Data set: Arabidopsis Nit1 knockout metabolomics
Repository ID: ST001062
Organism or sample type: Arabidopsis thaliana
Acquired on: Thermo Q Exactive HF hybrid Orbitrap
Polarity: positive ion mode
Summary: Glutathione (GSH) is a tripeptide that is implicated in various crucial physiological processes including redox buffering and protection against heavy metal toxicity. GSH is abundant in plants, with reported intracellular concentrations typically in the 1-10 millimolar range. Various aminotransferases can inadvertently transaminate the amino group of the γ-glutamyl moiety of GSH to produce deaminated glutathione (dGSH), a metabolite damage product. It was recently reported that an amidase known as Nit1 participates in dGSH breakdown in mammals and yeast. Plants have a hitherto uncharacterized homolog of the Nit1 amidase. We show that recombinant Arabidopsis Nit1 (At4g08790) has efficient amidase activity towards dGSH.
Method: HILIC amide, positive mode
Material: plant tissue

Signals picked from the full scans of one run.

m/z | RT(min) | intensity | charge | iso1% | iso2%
598.250 | 3.54 | 2.4e6 | 1 | 27 | 8
111.055 | 3.54 | 2.3e6 | - | - | -
289.056 | 3.54 | 2.3e6 | - | - | -
220.082 | 3.54 | 2.2e6 | 1 | 11 | -
343.118 | 3.54 | 2.1e6 | 1 | 21 | -
362.064 | 3.54 | 2.1e6 | - | - | -
538.229 | 3.54 | 1.9e6 | 1 | 28 | -
373.129 | 3.54 | 1.8e6 | 1 | 19 | -
296.134 | 3.54 | 1.4e6 | - | - | -
249.171 | 3.54 | 1.1e6 | - | - | -
342.176 | 3.54 | 1.1e6 | - | - | -
104.107 | 3.56 | 4.3e6 | - | - | -
205.050 | 3.59 | 5.8e6 | 1 | 12 | -
156.113 | 3.59 | 5.2e6 | - | - | -
340.052 | 3.59 | 1.8e6 | 1 | 10 | -
154.050 | 3.59 | 1.6e6 | - | - | -
240.087 | 3.59 | 1.5e6 | 1 | 13 | -
193.086 | 3.59 | 1.1e6 | 1 | 12 | -
104.107 | 3.60 | 4.1e6 | - | - | -
118.065 | 3.61 | 2.8e6 | - | - | -
146.063 | 3.61 | 5.9e6 | - | - | -
200.092 | 3.61 | 1.8e6 | 1 | 9 | -
147.065 | 3.67 | 1.2e6 | - | - | -
156.113 | 3.67 | 8.4e6 | - | - | -
151.075 | 3.67 | 4.8e6 | - | - | -
212.103 | 3.67 | 4.5e6 | 1 | 8 | -
227.164 | 3.67 | 3.0e6 | 1 | 13 | -
240.866 | 3.67 | 2.5e6 | - | - | -
427.173 | 3.67 | 2.3e6 | 1 | 28 | -
210.157 | 3.67 | 2.1e6 | - | - | -
84.044 | 3.67 | 2.1e6 | 1 | 6 | -
114.055 | 3.67 | 2.0e6 | - | - | -
291.182 | 3.67 | 1.7e6 | 1 | 17 | -
139.039 | 3.67 | 1.6e6 | - | - | -
341.818 | 3.67 | 1.4e6 | - | - | -
420.223 | 3.67 | 1.3e6 | 1 | 21 | -
195.077 | 3.67 | 1.1e6 | - | - | -
131.053 | 3.67 | 1.0e6 | - | - | -
139.915 | 3.70 | 4.9e6 | - | - | -
160.061 | 3.70 | 3.0e6 | - | - | -
109.065 | 3.70 | 2.9e6 | 1 | 9 | -
333.118 | 3.70 | 2.2e6 | 1 | 15 | -
134.081 | 3.70 | 1.9e6 | - | - | -
228.087 | 3.70 | 1.7e6 | - | - | -
116.071 | 3.70 | 1.0e6 | - | - | -
184.061 | 3.72 | 2.5e6 | 1 | 8 | -
282.061 | 3.73 | 4.2e6 | 1 | 15 | -
254.103 | 3.73 | 1.7e6 | - | - | -
221.059 | 3.73 | 7.8e6 | - | - | -
328.143 | 3.73 | 5.0e6 | - | - | -
229.144 | 3.73 | 4.5e6 | - | - | -
406.208 | 3.73 | 4.2e6 | 1 | 18 | -
138.019 | 3.73 | 3.9e6 | - | - | -
240.087 | 3.73 | 3.2e6 | - | - | -
571.473 | 3.73 | 2.9e6 | - | - | -
162.058 | 3.73 | 2.3e6 | - | - | -
213.149 | 3.73 | 1.9e6 | - | - | -
233.059 | 3.73 | 1.8e6 | 1 | 13 | -
762.528 | 3.73 | 1.6e6 | - | - | -
310.150 | 3.73 | 1.5e6 | - | - | -
228.123 | 3.73 | 1.5e6 | 1 | 13 | -
194.048 | 3.73 | 1.5e6 | - | - | -
227.128 | 3.73 | 1.5e6 | - | - | -
140.034 | 3.73 | 1.2e6 | - | - | -
98.060 | 3.73 | 1.1e6 | - | - | -
160.076 | 3.73 | 1.1e6 | - | - | -
109.101 | 3.73 | 1.0e6 | - | - | -
176.092 | 3.76 | 1.6e6 | 1 | 8 | -
252.109 | 3.77 | 7.6e6 | 1 | 11 | -
118.065 | 3.78 | 2.0e6 | - | - | -
88.076 | 3.79 | 3.9e6 | - | - | -
194.154 | 3.80 | 1.5e6 | - | - | -
130.159 | 3.80 | 1.4e6 | - | - | -
146.064 | 3.80 | 6.7e6 | - | - | -
61.040 | 3.80 | 1.3e6 | - | - | -
378.176 | 3.81 | 6.1e6 | 1 | 17 | -
282.098 | 3.81 | 2.5e6 | 1 | 17 | -
199.097 | 3.81 | 1.6e6 | 1 | 11 | -
399.106 | 3.81 | 1.1e6 | 1 | 23 | -
361.150 | 3.81 | 9.9e5 | 1 | 20 | -
118.065 | 3.83 | 1.9e6 | - | - | -
146.064 | 3.84 | 6.3e6 | - | - | -
230.103 | 3.85 | 1.3e6 | 1 | 15 | -
124.039 | 3.87 | 6.9e6 | 1 | 7 | -
104.107 | 3.87 | 1.9e6 | - | - | -
282.155 | 3.88 | 3.2e6 | - | - | -
85.065 | 3.88 | 1.8e6 | 1 | 6 | -
61.040 | 3.88 | 1.4e6 | - | - | -
425.158 | 3.88 | 3.3e6 | 1 | 20 | -
353.192 | 3.88 | 3.2e6 | - | - | -
174.113 | 3.88 | 1.8e6 | 1 | 8 | -
409.184 | 3.91 | 2.2e6 | - | - | -
374.121 | 3.92 | 1.2e6 | 1 | 20 | -
92.037 | 3.92 | 1.1e6 | - | - | -
303.084 | 3.92 | 1.1e6 | - | - | -
102.128 | 3.94 | 3.8e6 | - | - | -
143.082 | 3.95 | 1.5e6 | - | - | -
113.060 | 3.96 | 9.9e5 | - | - | -
84.044 | 3.97 | 1.4e6 | 1 | 6 | -
130.159 | 3.98 | 1.7e6 | - | - | -
118.065 | 3.99 | 2.2e6 | - | - | -
88.076 | 4.00 | 3.8e6 | - | - | -
163.075 | 4.00 | 1.8e6 | - | - | -
84.044 | 4.02 | 1.4e6 | - | - | -
146.064 | 4.07 | 6.0e6 | - | - | -
88.076 | 4.07 | 3.8e6 | - | - | -
148.060 | 4.07 | 3.8e6 | 1 | 7 | -
104.107 | 4.07 | 3.4e6 | - | - | -
381.095 | 4.07 | 2.8e6 | 1 | 17 | 7
362.064 | 4.07 | 1.5e6 | 1 | 19 | -
162.055 | 4.08 | 8.0e6 | 1 | 9 | -
411.106 | 4.08 | 5.2e6 | 1 | 19 | 5
144.982 | 4.08 | 4.5e6 | - | - | -
102.128 | 4.08 | 4.3e6 | - | - | -
118.065 | 4.08 | 2.6e6 | - | - | -
427.137 | 4.08 | 2.1e6 | 1 | 21 | 7
323.164 | 4.08 | 1.9e6 | 1 | 19 | -
395.132 | 4.08 | 1.8e6 | 1 | 19 | -
131.049 | 4.08 | 1.6e6 | 1 | 8 | -
411.163 | 4.08 | 1.1e6 | 1 | 17 | -
162.055 | 4.10 | 4.3e6 | - | - | -
118.065 | 4.11 | 2.3e6 | - | - | -
88.076 | 4.14 | 3.9e6 | - | - | -
170.118 | 4.18 | 5.7e6 | - | - | -
314.181 | 4.18 | 4.4e6 | 1 | 12 | 3
188.128 | 4.18 | 2.9e6 | - | - | -
127.039 | 4.18 | 2.6e6 | - | - | -
327.012 | 4.18 | 1.0e6 | 1 | 12 | -
88.076 | 4.20 | 3.7e6 | - | - | -
88.076 | 4.22 | 3.7e6 | - | - | -
306.119 | 4.23 | 2.0e6 | 1 | 9 | -
189.128 | 4.23 | 1.7e6 | - | - | -
280.139 | 4.23 | 1.0e6 | - | - | -
144.982 | 4.27 | 5.6e6 | 1 | 5 | -
380.192 | 4.28 | 4.0e6 | 1 | 17 | 3
127.039 | 4.28 | 3.7e6 | - | - | -
379.096 | 4.28 | 3.7e6 | 1 | 20 | -
207.138 | 4.28 | 2.9e6 | 1 | 13 | -
327.048 | 4.28 | 1.8e6 | 1 | 16 | -
401.121 | 4.28 | 1.7e6 | 1 | 20 | -
503.322 | 4.28 | 1.6e6 | 1 | 30 | -
385.147 | 4.28 | 1.4e6 | 1 | 17 | -
151.075 | 4.28 | 1.1e6 | 1 | 9 | -
241.118 | 4.28 | 9.9e5 | - | - | -
236.113 | 4.28 | 1.2e6 | - | - | -
163.075 | 4.30 | 2.9e6 | - | - | -
243.123 | 4.31 | 1.3e6 | 1 | 17 | -
225.112 | 4.31 | 1.3e6 | 1 | 14 | -
316.067 | 4.31 | 1.4e6 | - | - | -
191.103 | 4.31 | 1.4e6 | 1 | 9 | -
210.061 | 4.31 | 1.0e6 | - | - | -
144.982 | 4.32 | 5.6e6 | - | - | -
146.980 | 4.32 | 2.5e6 | - | - | -
193.086 | 4.34 | 9.0e6 | 1 | 11 | -
163.075 | 4.34 | 6.2e6 | 1 | 12 | -
127.039 | 4.34 | 5.6e6 | 1 | 5 | -
404.228 | 4.34 | 4.9e6 | 1 | 21 | -
131.049 | 4.34 | 3.8e6 | 1 | 7 | -
381.095 | 4.34 | 3.1e6 | 1 | 17 | 7
319.129 | 4.34 | 1.7e6 | - | - | -
161.060 | 4.34 | 1.7e6 | - | - | -
780.554 | 4.34 | 1.6e6 | 1 | 49 | -
103.054 | 4.34 | 1.4e6 | - | - | -
365.121 | 4.34 | 1.3e6 | 1 | 17 | -
219.102 | 4.34 | 1.3e6 | 1 | 15 | -
758.569 | 4.34 | 1.3e6 | 1 | 38 | 19
782.569 | 4.34 | 1.2e6 | 1 | 43 | -
339.177 | 4.34 | 1.1e6 | 1 | 17 | -
211.097 | 4.34 | 1.1e6 | - | - | -
566.187 | 4.34 | 1.1e6 | 1 | 30 | -
180.087 | 4.34 | 1.0e6 | - | - | -
88.076 | 4.37 | 3.9e6 | 1 | 6 | -
89.060 | 4.37 | 1.1e6 | - | - | -
291.174 | 4.38 | 2.3e6 | 1 | 15 | 5
118.065 | 4.38 | 1.9e6 | - | - | -
756.554 | 4.38 | 1.1e6 | 1 | 55 | -
127.039 | 4.38 | 3.6e6 | - | - | -
268.139 | 4.39 | 5.7e6 | - | - | -
144.982 | 4.39 | 5.6e6 | - | - | -
425.158 | 4.39 | 1.8e6 | 1 | 18 | 9
409.184 | 4.39 | 1.8e6 | 1 | 21 | -
540.244 | 4.40 | 2.8e6 | 1 | 29 | 7
291.236 | 4.40 | 2.5e6 | 1 | 15 | -
318.155 | 4.40 | 2.4e6 | 1 | 14 | -
321.145 | 4.40 | 1.2e6 | 1 | 22 | -
88.076 | 4.42 | 3.8e6 | - | - | -
311.074 | 4.44 | 2.0e6 | 1 | 14 | -
289.069 | 4.44 | 1.8e6 | 1 | 10 | -
273.095 | 4.44 | 1.1e6 | - | - | -
146.064 | 4.45 | 5.4e6 | - | - | -
111.055 | 4.46 | 2.0e6 | - | - | -
289.126 | 4.46 | 1.9e6 | - | - | -
305.100 | 4.46 | 1.7e6 | - | - | -
137.059 | 4.46 | 1.4e6 | - | - | -
144.066 | 4.48 | 3.3e6 | - | - | -
88.076 | 4.48 | 3.9e6 | - | - | -
257.113 | 4.49 | 1.6e6 | 1 | 14 | -
538.229 | 4.49 | 1.2e6 | 1 | 25 | -
92.037 | 4.49 | 1.1e6 | - | - | -
286.129 | 4.50 | 1.8e6 | 1 | 15 | -
